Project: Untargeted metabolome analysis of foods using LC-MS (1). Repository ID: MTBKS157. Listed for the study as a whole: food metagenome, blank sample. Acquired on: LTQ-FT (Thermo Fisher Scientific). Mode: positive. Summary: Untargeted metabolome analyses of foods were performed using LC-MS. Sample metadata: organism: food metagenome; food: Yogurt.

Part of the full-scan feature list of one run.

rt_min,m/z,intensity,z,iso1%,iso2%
45.44,610.562,9.8e4,-,-,-
45.51,614.738,2.0e5,-,-,-
45.51,959.667,1.8e5,-,-,-
45.51,519.210,1.7e5,-,-,-
45.51,847.076,1.1e5,-,-,-
45.51,530.999,9.7e4,-,-,-
45.51,521.258,8.4e4,-,-,-
45.51,927.994,5.8e4,-,-,-
45.57,839.700,3.3e5,-,-,-
45.57,893.980,2.2e5,-,-,-
45.57,959.684,1.8e5,-,-,-
45.57,1120.599,1.7e5,-,-,-
45.57,967.414,1.5e5,-,-,-
45.57,560.318,1.3e5,-,-,-
45.57,563.836,1.0e5,-,-,-
45.57,518.458,8.8e4,-,-,-
45.64,839.946,2.6e5,-,-,-
45.64,950.255,1.9e5,-,-,-
45.64,749.640,1.6e5,-,-,-
45.64,675.747,1.2e5,-,-,-
45.64,520.714,7.3e4,-,-,-
45.72,950.505,2.6e5,-,-,-
45.72,943.538,2.1e5,-,-,-
45.80,679.766,2.5e5,-,-,-
45.80,679.961,2.0e5,-,-,-
45.80,1094.927,1.8e5,-,-,-
45.80,1094.262,1.6e5,-,-,-
45.88,680.166,1.3e5,-,-,-
45.96,1208.640,3.2e5,-,-,-
45.96,1161.623,1.1e5,-,-,-
45.96,460.365,1.0e5,-,-,-
46.03,542.808,1.9e5,-,-,-
46.03,186.112,1.7e5,-,-,-
46.03,939.499,1.5e5,-,-,-
46.03,1209.320,1.3e5,-,-,-
46.03,725.387,1.2e5,-,-,-
46.09,927.999,2.6e5,-,-,-
46.09,899.990,1.7e5,-,-,-
46.09,900.233,1.0e5,-,-,-
46.09,1237.650,1.0e5,-,-,-
